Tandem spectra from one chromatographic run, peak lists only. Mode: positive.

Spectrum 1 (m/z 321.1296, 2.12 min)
321.1300 <100%> 319.1324 <1%> 300.9182 <1%> 297.1925 <1%> 289.1570 <1%> 279.1151 <1%>
274.1134 <1%> 231.0482 <1%> 215.0756 <1%> 207.0529 <1%> 182.0725 <1%> 166.0473 <1%>
148.9899 <1%> 137.0808 <1%> 136.0771 <3%> 119.0513 <1%> 91.0647 <1%>

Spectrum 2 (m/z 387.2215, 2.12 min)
387.2267 <100%> 385.1795 <10%> 359.2480 <8%> 351.1263 <12%> 341.0883 <6%> 325.1833 <8%>
317.1816 <7%> 300.1687 <7%> 300.0350 <7%> 283.1755 <16%> 277.0951 <7%> 263.1542 <6%>
251.1393 <7%> 229.1596 <8%> 228.0775 <10%> 225.1403 <10%> 207.1171 <7%> 181.1083 <9%>
163.1048 <9%> 133.0870 <24%> 102.0876 <11%> 101.0593 <17%>

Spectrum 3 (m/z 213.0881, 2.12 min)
213.0897 <100%> 195.1191 <8%> 195.0124 <8%> 191.0760 <15%> 184.9373 <14%> 176.9829 <9%>
161.8582 <3%> 161.0640 <2%> 160.0544 <39%> 155.0518 <1%> 145.0498 <9%>

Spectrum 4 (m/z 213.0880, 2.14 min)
213.0881 <100%> 196.0087 <5%> 195.1355 <5%> 195.1206 <5%> 191.0734 <9%> 189.0266 <5%>
188.9692 <4%> 182.9336 <1%> 182.0667 <10%> 181.0385 <4%> 176.9810 <4%> 176.9335 <6%>
175.9349 <4%> 175.0265 <6%> 160.0554 <51%> 147.0557 <8%> 145.0512 <14%> 138.0418 <7%>
125.0344 <13%> 110.0625 <2%>

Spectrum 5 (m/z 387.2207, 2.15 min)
387.2243 <100%> 385.2674 <8%> 331.2146 <6%> 305.1355 <8%> 281.1624 <8%> 269.1586 <11%>
263.0594 <8%> 235.0614 <9%> 232.1050 <8%> 229.1193 <7%> 225.1297 <21%> 207.1261 <20%>
185.1591 <7%> 177.1178 <7%> 175.1119 <8%> 163.0985 <18%> 156.0782 <7%> 145.0822 <12%>
143.0661 <7%> 134.0894 <12%> 133.1179 <10%> 101.0603 <22%>

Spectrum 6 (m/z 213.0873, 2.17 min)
213.0872 <100%> 210.0864 <4%> 206.9864 <4%> 195.1243 <7%> 194.9360 <4%> 184.9535 <2%>
184.8265 <1%> 182.0705 <9%> 177.1083 <5%> 171.0093 <3%> 167.0652 <2%> 163.0324 <3%>
161.0544 <4%> 160.0566 <19%> 151.1069 <6%> 148.1073 <3%> 145.0565 <5%> 145.0172 <3%>
138.0434 <12%> 137.0122 <4%> 132.0415 <5%> 127.0052 <2%>

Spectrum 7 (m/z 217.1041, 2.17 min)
217.1057 <100%> 209.0719 <4%> 208.1563 <2%> 175.9690 <6%> 174.9658 <6%> 158.1546 <6%>
158.0870 <5%> 157.0822 <1%> 152.0717 <7%>

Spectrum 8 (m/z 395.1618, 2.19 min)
395.1651 <100%> 393.2000 <4%> 393.1663 <8%> 380.1927 <3%> 376.9908 <4%> 375.1651 <4%>
352.1451 <4%> 351.1358 <3%> 331.9765 <3%> 307.1031 <6%> 306.0360 <3%> 273.0444 <3%>
263.0779 <15%> 218.9004 <2%> 209.0669 <5%> 207.0567 <2%> 193.0310 <4%> 188.0703 <3%>
175.1354 <4%> 166.0421 <3%> 145.0645 <3%> 113.1354 <3%>

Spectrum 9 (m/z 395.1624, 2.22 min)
395.1653 <100%> 393.1564 <5%> 353.8779 <3%> 351.1302 <4%> 350.9868 <7%> 313.2030 <5%>
307.1063 <6%> 277.0989 <3%> 265.0049 <5%> 264.0508 <3%> 262.1512 <4%> 237.0628 <7%>
234.0373 <3%> 233.0702 <5%> 231.0607 <4%> 229.0633 <5%> 219.0499 <4%> 209.0667 <4%>
201.0442 <4%> 185.0769 <5%> 171.0292 <3%> 157.1013 <4%>

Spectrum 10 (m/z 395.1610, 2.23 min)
395.1662 <100%> 393.2953 <4%> 393.1663 <5%> 377.1478 <5%> 351.1319 <7%> 350.1772 <4%>
332.2094 <6%> 332.1469 <6%> 317.1340 <4%> 316.0831 <5%> 307.1019 <9%> 281.0890 <6%>
279.0663 <5%> 277.1179 <5%> 263.9082 <6%> 263.0846 <3%> 231.1792 <5%> 224.1082 <5%>
223.1523 <4%> 219.0465 <3%> 216.9934 <6%> 213.8754 <4%>

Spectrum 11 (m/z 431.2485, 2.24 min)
431.2459 <100%> 429.2538 <8%> 429.0977 <8%> 395.1667 <11%> 369.2065 <11%> 368.1846 <6%>
356.9830 <6%> 325.1830 <11%> 323.1061 <6%> 314.2298 <6%> 307.1701 <6%> 254.1429 <7%>
209.0706 <7%> 207.1280 <14%> 195.1212 <13%> 189.1159 <6%> 163.0912 <5%> 161.0884 <7%>
145.0880 <11%> 123.0779 <6%> 101.0574 <9%> 89.0653 <6%>

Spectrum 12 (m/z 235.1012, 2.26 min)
235.1008 <100%> 219.0544 <10%> 216.9419 <3%> 213.0891 <9%> 209.0683 <10%> 207.0506 <4%>
207.0346 <3%> 206.0683 <4%> 204.0804 <12%> 193.0366 <4%> 191.0562 <4%> 182.0699 <35%>
176.0650 <5%> 175.0751 <3%> 171.0357 <6%> 167.0691 <5%> 160.0570 <9%> 154.0534 <4%>
145.0560 <5%> 144.0324 <6%> 139.0493 <5%> 115.0038 <4%>

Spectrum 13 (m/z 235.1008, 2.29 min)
235.0999 <100%> 219.0535 <12%> 213.0897 <5%> 207.0368 <10%> 205.0913 <6%> 205.0388 <3%>
204.0805 <10%> 198.9279 <8%> 192.0156 <5%> 191.0231 <4%> 183.0716 <6%> 182.0711 <43%>
181.0434 <4%> 178.0545 <5%> 175.0223 <8%> 167.0664 <13%> 161.0650 <5%> 160.0543 <10%>
146.0914 <6%> 145.0556 <3%> 132.0459 <6%> 95.0843 <4%>

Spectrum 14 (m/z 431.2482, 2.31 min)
431.2459 <100%> 412.2167 <5%> 370.2108 <6%> 366.1648 <5%> 327.2073 <15%> 302.1340 <8%>
269.1701 <8%> 263.1519 <10%> 229.1103 <5%> 225.1301 <9%> 207.1244 <9%> 183.0774 <6%>
175.0731 <6%> 163.0946 <7%> 146.0864 <7%> 145.0845 <16%> 139.0713 <5%> 133.0857 <27%>
133.0654 <5%> 120.0751 <8%> 101.0572 <10%> 89.0590 <16%>

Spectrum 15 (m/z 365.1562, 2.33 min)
365.1573 <100%> 363.2701 <2%> 363.1565 <7%> 352.1319 <1%> 330.3833 <2%> 309.9387 <1%>
309.1372 <1%> 305.1254 <1%> 300.0894 <2%> 279.0525 <1%> 277.1079 <2%> 275.9263 <1%>
255.0774 <1%> 253.1816 <1%> 220.0950 <2%> 192.0647 <2%> 182.0784 <2%> 181.0332 <1%>
178.0914 <2%> 133.0856 <2%> 117.0922 <2%> 99.0469 <2%>

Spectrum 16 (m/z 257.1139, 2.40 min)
257.1151 <100%> 239.1422 <7%> 235.0987 <8%> 226.0971 <9%> 219.0506 <2%> 215.0910 <2%>
212.0858 <2%> 204.0833 <20%> 195.0823 <3%> 194.0779 <2%> 190.0710 <2%> 189.0776 <9%>
189.0439 <3%> 182.0691 <18%> 181.0372 <2%> 167.0638 <12%> 163.0226 <2%> 160.0575 <5%>
159.0338 <2%> 155.1649 <2%> 154.0555 <3%> 118.0868 <2%>

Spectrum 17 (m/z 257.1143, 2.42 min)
257.1152 <100%> 239.1513 <3%> 239.0441 <2%> 237.0628 <2%> 236.1037 <3%> 235.1020 <6%>
226.1002 <4%> 219.0614 <2%> 211.0434 <2%> 204.0787 <12%> 190.0836 <3%> 189.0779 <7%>
182.0696 <14%> 181.8316 <2%> 175.0300 <2%> 167.0644 <11%> 141.0724 <2%> 138.0916 <3%>
121.0261 <2%> 117.0895 <2%> 89.0878 <3%> 86.1068 <2%>

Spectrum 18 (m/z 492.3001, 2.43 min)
483.2369 <9%> 476.2794 <30%> 475.2770 <100%> 475.1664 <7%> 435.2185 <7%> 410.8551 <7%>
388.4322 <7%> 369.2089 <7%> 365.0291 <7%> 359.1367 <11%> 356.1421 <7%> 347.0657 <10%>
277.1151 <8%> 267.1079 <8%> 264.1385 <9%> 263.1484 <9%> 251.1588 <9%> 215.1241 <8%>
177.1102 <8%> 168.0307 <7%> 120.0868 <11%> 119.0732 <8%>

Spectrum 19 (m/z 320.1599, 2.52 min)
320.1582 <100%> 318.1784 <11%> 302.1558 <7%> 302.0210 <7%> 298.1033 <19%> 289.0975 <6%>
284.1417 <8%> 272.1328 <11%> 269.9184 <10%> 237.1160 <10%> 219.0470 <10%> 218.0983 <22%>
204.0853 <15%> 181.0619 <22%> 164.0499 <8%> 163.0522 <68%> 159.0987 <9%> 145.0477 <7%>
144.0646 <25%> 135.0552 <27%> 116.0734 <17%> 107.0598 <9%>

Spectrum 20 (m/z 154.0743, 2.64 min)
154.0749 <100%> 151.0265 <36%> 124.9985 <32%> 115.0067 <35%> 114.0441 <73%> 112.9908 <30%>
109.1027 <21%> 105.0376 <47%> 94.0404 <29%> 87.0300 <36%>

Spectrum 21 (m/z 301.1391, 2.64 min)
301.1400 <100%> 292.1902 <7%> 283.1798 <14%> 271.0924 <5%> 270.1235 <7%> 252.1153 <5%>
248.1063 <8%> 246.0297 <6%> 228.0889 <7%> 210.0673 <6%> 204.0809 <24%> 193.0573 <5%>
189.0743 <15%> 189.0434 <6%> 188.0680 <5%> 182.0664 <5%> 176.0819 <8%> 171.1050 <5%>
167.0632 <14%> 163.1645 <5%> 157.0807 <10%> 104.0321 <10%>

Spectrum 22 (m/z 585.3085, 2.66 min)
585.3081 <100%> 581.8271 <2%> 547.5301 <2%> 530.7727 <2%> 523.2697 <6%> 521.0733 <2%>
512.1994 <2%> 453.2762 <3%> 449.0567 <2%> 435.1618 <3%> 434.9151 <2%> 416.8755 <2%>
386.1950 <2%> 371.2360 <2%> 370.7540 <3%> 352.9670 <2%> 304.9961 <3%> 257.1246 <2%>
212.0259 <2%> 199.1015 <3%> 171.0272 <2%> 126.0553 <3%>

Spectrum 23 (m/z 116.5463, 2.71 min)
114.0449 <100%> 105.5442 <69%> 100.1422 <14%> 86.0944 <9%>

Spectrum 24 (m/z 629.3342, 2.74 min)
629.3334 <100%> 627.3266 <3%> 615.1351 <2%> 587.2778 <2%> 581.2656 <2%> 567.3080 <3%>
564.1064 <4%> 561.9769 <3%> 559.1829 <3%> 489.2389 <2%> 463.0288 <4%> 456.9121 <3%>
455.1521 <2%> 429.8383 <2%> 422.2216 <3%> 338.1462 <2%> 316.0997 <3%> 276.1479 <2%>
229.1496 <2%> 217.0893 <2%> 212.1011 <3%> 133.0865 <2%>

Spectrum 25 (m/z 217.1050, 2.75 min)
217.1036 <100%> 209.0678 <7%> 199.0936 <4%> 198.9579 <5%> 191.0512 <4%> 189.0900 <3%>
178.1958 <1%> 177.0504 <2%> 174.9721 <4%> 173.0781 <5%> 169.0385 <3%> 162.9966 <2%>
158.0914 <6%> 155.0761 <7%> 84.9699 <5%>

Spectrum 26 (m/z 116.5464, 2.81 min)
114.0424 <100%> 108.4224 <78%>

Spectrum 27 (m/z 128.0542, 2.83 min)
114.0000 <86%> 99.0014 <100%> 97.0272 <38%> 83.0469 <78%>

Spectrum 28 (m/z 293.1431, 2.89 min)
293.1441 <100%> 277.0971 <9%> 273.9274 <3%> 271.1244 <12%> 249.1153 <4%> 238.1188 <3%>
233.0682 <13%> 220.8849 <3%> 207.0539 <5%> 205.0842 <3%> 195.1299 <3%> 195.0814 <2%>
189.0429 <2%> 189.0123 <3%> 178.1172 <3%> 161.0676 <3%> 158.0861 <12%> 157.1294 <4%>
157.0821 <85%> 134.0874 <2%> 101.0631 <2%> 89.0579 <5%>

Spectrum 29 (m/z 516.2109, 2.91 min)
516.2112 <85%> 499.0099 <4%> 496.2264 <4%> 445.1914 <4%> 444.1895 <17%> 403.1313 <3%>
402.1172 <4%> 401.1284 <10%> 400.1313 <42%> 382.1136 <15%> 348.1856 <3%> 346.1170 <33%>
329.1109 <21%> 328.1066 <100%> 311.0987 <8%> 310.0966 <67%> 250.0967 <10%> 246.0779 <4%>
232.0854 <9%> 214.0709 <5%> 199.0505 <3%> 196.0643 <11%>

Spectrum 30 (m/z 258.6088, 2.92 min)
254.1597 <52%> 254.1378 <88%> 236.1320 <19%> 235.0802 <22%> 231.0154 <19%> 223.1010 <100%>
219.0520 <76%> 210.0675 <43%> 209.0677 <74%> 208.1333 <24%> 206.0880 <26%> 192.0663 <28%>
191.0555 <32%> 189.0415 <22%> 173.0467 <55%> 144.0791 <28%> 140.0340 <22%> 117.0893 <19%>
115.0056 <42%> 105.0402 <51%> 96.0352 <19%> 95.0880 <57%>

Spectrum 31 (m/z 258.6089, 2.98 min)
254.1412 <100%> 254.0919 <17%> 241.0578 <25%> 237.0677 <34%> 234.9515 <22%> 223.1015 <64%>
211.0232 <18%> 209.0719 <54%> 208.1334 <24%> 207.0366 <18%> 204.0251 <27%> 196.0539 <18%>
192.0163 <26%> 191.0602 <56%> 181.0319 <25%> 180.1392 <21%> 177.1351 <16%> 151.0374 <26%>
114.0482 <39%> 105.0386 <43%> 95.0830 <27%> 88.0320 <21%>

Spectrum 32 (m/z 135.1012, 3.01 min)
135.0999 <100%> 131.9697 <25%> 127.1027 <5%> 117.0916 <83%>

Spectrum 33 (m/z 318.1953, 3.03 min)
296.1879 <4%> 283.1750 <15%> 265.1674 <8%> 243.1462 <4%> 239.1474 <6%> 222.1413 <4%>
221.1359 <9%> 178.1226 <7%> 177.1119 <55%> 175.0925 <7%> 155.0983 <9%> 151.0993 <5%>
146.0921 <6%> 144.0629 <5%> 134.0892 <4%> 133.0860 <100%> 124.0810 <12%> 111.0732 <6%>
107.0722 <12%> 102.0685 <8%> 90.0628 <8%> 89.0600 <89%>

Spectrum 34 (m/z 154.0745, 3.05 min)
154.0746 <100%> 151.0317 <3%> 146.9928 <2%> 136.1022 <3%> 133.0161 <4%> 131.9739 <2%>
127.0485 <1%> 125.0530 <10%> 124.9992 <3%> 122.0297 <6%> 121.0285 <13%> 115.0083 <1%>
114.0414 <5%> 113.9706 <3%> 112.9967 <2%> 109.1039 <2%> 109.0685 <4%> 107.9482 <2%>
105.0391 <9%> 95.0547 <2%> 94.0411 <7%>

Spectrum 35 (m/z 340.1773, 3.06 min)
340.1763 <100%> 338.1010 <9%> 329.6653 <11%> 316.6572 <14%> 307.1394 <15%> 294.1085 <10%>
289.1278 <10%> 287.1150 <10%> 272.1568 <10%> 269.1093 <8%> 268.1138 <17%> 252.1170 <11%>
227.0419 <11%> 209.0668 <10%> 202.1157 <8%> 195.1063 <9%> 180.0930 <8%> 175.1246 <12%>
158.1190 <13%> 154.9980 <13%> 144.0774 <13%> 117.0551 <10%>

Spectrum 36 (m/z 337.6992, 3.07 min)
323.9539 <38%> 314.1553 <43%> 311.9040 <23%> 310.0861 <35%> 291.1764 <47%> 290.0023 <36%>
283.1751 <31%> 272.8752 <29%> 270.9729 <54%> 268.1106 <27%> 266.8258 <47%> 242.0388 <27%>
237.0716 <34%> 216.9790 <22%> 214.9239 <41%> 209.0715 <34%> 177.1080 <56%> 173.0506 <38%>
133.0838 <62%> 102.0699 <100%> 101.0605 <18%> 87.0464 <43%>

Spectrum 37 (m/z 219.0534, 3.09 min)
219.0522 <100%> 210.0752 <7%> 209.0699 <32%> 207.0554 <13%> 206.7964 <2%> 202.9780 <8%>
200.9723 <6%> 195.0451 <10%> 191.0561 <25%> 180.8749 <2%> 171.0325 <11%> 169.0383 <5%>
154.0750 <14%> 151.0223 <6%> 120.0187 <9%> 113.9972 <10%> 109.0562 <2%> 96.9974 <9%>

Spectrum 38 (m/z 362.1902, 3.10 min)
362.1901 <100%> 360.6840 <3%> 360.1848 <7%> 359.6847 <3%> 359.1917 <1%> 352.2035 <1%>
351.7030 <5%> 351.2056 <1%> 263.0821 <4%> 245.0684 <3%> 232.1277 <2%> 227.0614 <3%>
221.1344 <1%> 209.0454 <2%> 188.1015 <2%> 183.0312 <1%> 177.1143 <3%> 166.0895 <2%>
155.0665 <1%> 144.0735 <1%> 133.0851 <5%> 89.0597 <6%>

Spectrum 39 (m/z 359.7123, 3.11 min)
351.7048 <27%> 351.1999 <100%> 337.6706 <14%> 337.1713 <53%> 327.2086 <18%> 283.1722 <20%>
281.0913 <12%> 277.0960 <13%> 263.0809 <56%> 254.1435 <19%> 251.0759 <13%> 245.0682 <38%>
240.1125 <15%> 233.0693 <25%> 232.1289 <18%> 227.0568 <17%> 189.0410 <15%> 188.0999 <26%>
177.1117 <16%> 166.0905 <19%> 133.0851 <95%> 89.0606 <88%>

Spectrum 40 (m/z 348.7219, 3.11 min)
347.1666 <9%> 340.2073 <6%> 327.1992 <11%> 318.1929 <13%> 309.1884 <7%> 283.1724 <10%>
271.1097 <19%> 265.1712 <10%> 249.0918 <7%> 239.1528 <6%> 221.1375 <17%> 215.0504 <9%>
206.1056 <6%> 177.1121 <45%> 155.0975 <19%> 142.0579 <7%> 134.0850 <7%> 133.0864 <84%>
131.0717 <11%> 107.0652 <6%> 89.0606 <100%> 80.0538 <7%>

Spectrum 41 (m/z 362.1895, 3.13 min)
362.1924 <100%> 360.1806 <29%> 358.0063 <15%> 333.1386 <14%> 328.2027 <14%> 309.1881 <15%>
281.1589 <10%> 278.1143 <12%> 263.0828 <50%> 245.0692 <77%> 231.0423 <12%> 226.9962 <10%>
209.0465 <13%> 207.0300 <17%> 195.1746 <16%> 189.0451 <11%> 177.1115 <53%> 155.0966 <26%>
133.1278 <15%> 133.0827 <55%> 89.0651 <33%> 87.0518 <13%>

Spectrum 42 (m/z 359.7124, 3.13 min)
327.2038 <9%> 284.1485 <8%> 281.0923 <8%> 245.0716 <15%> 240.1106 <9%> 239.1504 <13%>
232.1299 <17%> 228.0702 <8%> 227.1732 <11%> 221.1340 <27%> 213.0616 <8%> 177.1119 <80%>
175.0950 <11%> 164.0997 <8%> 157.1017 <9%> 157.0828 <8%> 155.0998 <11%> 133.1155 <13%>
133.0852 <100%> 89.1008 <9%> 89.0599 <94%> 87.0483 <15%>

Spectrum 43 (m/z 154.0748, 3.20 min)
154.0722 <100%> 136.1034 <33%> 134.0587 <21%> 133.0390 <23%> 133.0202 <15%> 125.0569 <19%>
121.0260 <15%> 115.0032 <20%> 114.0439 <58%> 112.9908 <18%> 107.0482 <23%> 105.0370 <30%>

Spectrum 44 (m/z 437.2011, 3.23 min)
428.6972 <5%> 415.1996 <7%> 414.6990 <53%> 414.1991 <100%> 410.4722 <6%> 409.1749 <7%>
404.7114 <6%> 404.2132 <8%> 403.7050 <18%> 403.2069 <56%> 392.1852 <15%> 321.1229 <10%>
306.1058 <5%> 303.1073 <11%> 298.9624 <6%> 277.0976 <33%> 251.0788 <28%> 233.0690 <15%>
218.1000 <5%> 208.0620 <6%> 207.0535 <15%> 189.0418 <21%>

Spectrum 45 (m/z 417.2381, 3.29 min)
417.2388 <14%> 406.7478 <6%> 398.2362 <5%> 327.1937 <9%> 305.1494 <5%> 292.0891 <6%>
283.1733 <29%> 282.0966 <5%> 276.1529 <6%> 254.1444 <10%> 243.1476 <8%> 232.1299 <8%>
222.1397 <10%> 221.1377 <8%> 210.1158 <15%> 188.1103 <12%> 177.1104 <46%> 134.0897 <8%>
133.1186 <6%> 133.0858 <100%> 90.0634 <7%> 89.0597 <65%>

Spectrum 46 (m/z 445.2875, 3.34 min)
439.3629 <18%> 438.3890 <8%> 437.3882 <13%> 436.8903 <35%> 428.3698 <13%> 425.3269 <11%>
350.2722 <9%> 327.1561 <12%> 310.9688 <8%> 239.2065 <11%> 233.1281 <34%> 221.1955 <22%>
201.1822 <8%> 189.0953 <11%> 177.1585 <27%> 175.1493 <8%> 157.1267 <9%> 151.0520 <8%>
133.1198 <100%> 103.0659 <10%> 102.0960 <9%> 89.0828 <66%>

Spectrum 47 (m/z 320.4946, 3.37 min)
306.2328 <23%> 293.2243 <36%> 284.2144 <74%> 277.1683 <93%> 271.7123 <18%> 262.1988 <33%>
251.1431 <36%> 249.1848 <51%> 241.1787 <24%> 240.1750 <100%> 233.1305 <77%> 221.1949 <22%>
218.1577 <52%> 207.1070 <78%> 196.1378 <21%> 189.0925 <47%> 181.0839 <19%> 174.1164 <32%>
163.0710 <24%> 161.1096 <27%> 152.0991 <31%> 89.0832 <51%>

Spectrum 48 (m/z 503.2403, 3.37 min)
481.8665 <5%> 481.3669 <18%> 480.8688 <42%> 480.3665 <100%> 472.3792 <11%> 470.3788 <7%>
469.8703 <27%> 469.3707 <45%> 458.3488 <9%> 436.8301 <6%> 436.3263 <5%> 392.2861 <5%>
321.2086 <8%> 306.2360 <4%> 277.1682 <28%> 252.1505 <5%> 251.1453 <26%> 240.1728 <6%>
233.1312 <25%> 207.1082 <9%> 196.1369 <4%> 189.0920 <8%>

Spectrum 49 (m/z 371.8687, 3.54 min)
349.1821 <12%> 327.2016 <12%> 284.1737 <15%> 283.1777 <28%> 277.0942 <26%> 251.0828 <22%>
240.1142 <18%> 233.7823 <16%> 233.0703 <30%> 221.1382 <31%> 212.0899 <10%> 196.0860 <28%>
190.0928 <22%> 189.0416 <12%> 177.1114 <70%> 174.0710 <23%> 173.0618 <10%> 152.0558 <20%>
133.0859 <100%> 124.0788 <11%> 102.0661 <18%> 89.0601 <65%>

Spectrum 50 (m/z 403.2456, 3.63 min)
327.2015 <6%> 283.1728 <11%> 265.1631 <5%> 243.1524 <7%> 239.1465 <12%> 221.1379 <18%>
199.1283 <8%> 195.1223 <4%> 178.1138 <9%> 177.1110 <65%> 175.0982 <4%> 155.0972 <7%>
146.0908 <4%> 134.0905 <5%> 133.0858 <100%> 131.0693 <6%> 124.0809 <15%> 117.0887 <4%>
102.0685 <18%> 89.0597 <70%> 87.0436 <3%> 80.0539 <9%>

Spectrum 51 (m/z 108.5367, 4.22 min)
99.9578 <21%> 99.5318 <100%> 98.5139 <38%>

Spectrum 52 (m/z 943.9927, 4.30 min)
943.9984 <100%> 941.5237 <7%> 940.5167 <7%> 938.6883 <9%> 892.8334 <7%> 859.2095 <8%>
857.0929 <6%> 790.2095 <7%> 706.8562 <6%> 684.9067 <6%> 683.1964 <9%> 481.4286 <6%>
444.9860 <9%> 408.1360 <8%> 362.0213 <7%> 355.1230 <6%> 337.1782 <7%> 311.1127 <6%>
308.9067 <7%> 232.0872 <10%> 207.0695 <7%> 177.0542 <6%>

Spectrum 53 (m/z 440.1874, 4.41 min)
440.1897 <100%> 432.2003 <5%> 431.6814 <14%> 431.1852 <13%> 407.3365 <10%> 389.3148 <7%>
368.0234 <5%> 367.0185 <18%> 311.0238 <9%> 307.0013 <9%> 293.0161 <6%> 251.0031 <10%>
232.9960 <27%> 217.1560 <7%> 214.9844 <14%> 213.0069 <5%> 205.0042 <9%> 187.1515 <6%>
186.9920 <12%> 177.0094 <7%> 158.9956 <7%> 103.0759 <15%>

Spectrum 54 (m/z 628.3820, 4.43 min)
567.1163 <42%> 516.2700 <45%> 497.2985 <37%> 448.1144 <52%> 385.1318 <38%> 384.2631 <40%>
367.0854 <39%> 327.2054 <42%> 239.1377 <42%> 235.1553 <49%> 229.0465 <46%> 210.1106 <41%>
177.1112 <68%> 162.1046 <46%> 161.1136 <48%> 156.1040 <41%> 147.0996 <52%> 133.0848 <66%>
129.0685 <37%> 117.0919 <100%> 103.0746 <72%> 89.0603 <59%>

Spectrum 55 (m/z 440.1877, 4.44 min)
440.1851 <100%> 431.1868 <25%> 391.0093 <18%> 389.3186 <17%> 367.0179 <31%> 311.0297 <24%>
275.0111 <13%> 256.9964 <21%> 251.0044 <15%> 235.1663 <16%> 232.9916 <14%> 221.1440 <15%>
217.1505 <14%> 189.0087 <15%> 186.9921 <17%> 177.1124 <14%> 172.9758 <21%> 147.0999 <19%>
117.0928 <23%> 103.0754 <29%> 98.9726 <16%> 89.0627 <19%>

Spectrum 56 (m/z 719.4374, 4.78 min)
719.4299 <100%> 717.4695 <13%> 717.1604 <6%> 716.9500 <15%> 666.3720 <5%> 571.3270 <5%>
562.7660 <6%> 549.7766 <4%> 509.7797 <5%> 496.2909 <5%> 414.3490 <5%> 380.3961 <5%>
365.2141 <6%> 323.0968 <4%> 281.1815 <8%> 265.8843 <5%> 235.1568 <5%> 199.1292 <5%>
175.1662 <5%> 147.1012 <12%> 133.0891 <5%> 131.1034 <6%>

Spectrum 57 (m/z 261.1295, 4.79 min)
261.1292 <100%> 249.0385 <5%> 245.0698 <1%> 238.0410 <10%> 237.0650 <20%> 231.9178 <2%>
223.8731 <5%> 217.0678 <4%> 110.1486 <1%>

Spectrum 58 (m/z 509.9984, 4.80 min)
508.3795 <60%> 508.3378 <22%> 507.9211 <37%> 507.4989 <100%> 507.3789 <45%> 506.0052 <21%>
499.0009 <25%> 498.6708 <24%> 498.4877 <99%> 464.2272 <22%> 350.2725 <25%> 338.1158 <23%>
331.2234 <20%> 310.1305 <24%> 247.9448 <22%> 216.9479 <25%> 211.1147 <34%> 177.1078 <21%>
175.0952 <22%> 133.1019 <22%> 117.0944 <21%> 103.0758 <59%>

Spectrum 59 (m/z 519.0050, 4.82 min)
509.9944 <19%> 507.9925 <25%> 507.4992 <100%> 505.7909 <17%> 500.4933 <15%> 498.4971 <54%>
428.2549 <16%> 340.1189 <21%> 327.3579 <17%> 309.8784 <21%> 279.1824 <16%> 260.1581 <15%>
246.1474 <15%> 238.1540 <17%> 224.1296 <17%> 194.1238 <20%> 177.1038 <18%> 147.1012 <37%>
133.0857 <15%> 131.0744 <16%> 117.0886 <27%> 103.0758 <71%>

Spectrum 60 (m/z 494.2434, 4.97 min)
494.2490 <61%> 491.9588 <15%> 491.8035 <13%> 490.2070 <10%> 429.8430 <9%> 412.7061 <10%>
396.1618 <11%> 394.1780 <11%> 384.4316 <12%> 378.1621 <100%> 361.1540 <13%> 360.1558 <37%>
319.0238 <11%> 271.0714 <13%> 240.1117 <10%> 232.1454 <12%> 232.1045 <10%> 222.1406 <9%>
219.1300 <14%> 171.1465 <15%> 119.0855 <10%> 103.0816 <11%>

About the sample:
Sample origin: Homo sapiens
Instrument: maXis
Clinical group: healthy
Method: C18 reverse phase, ESI positive, maXis
Material: facial skin swab
Extract: ethanol-water 1:1
Study: Shiseido skin samples
Tags: skin, beauty products
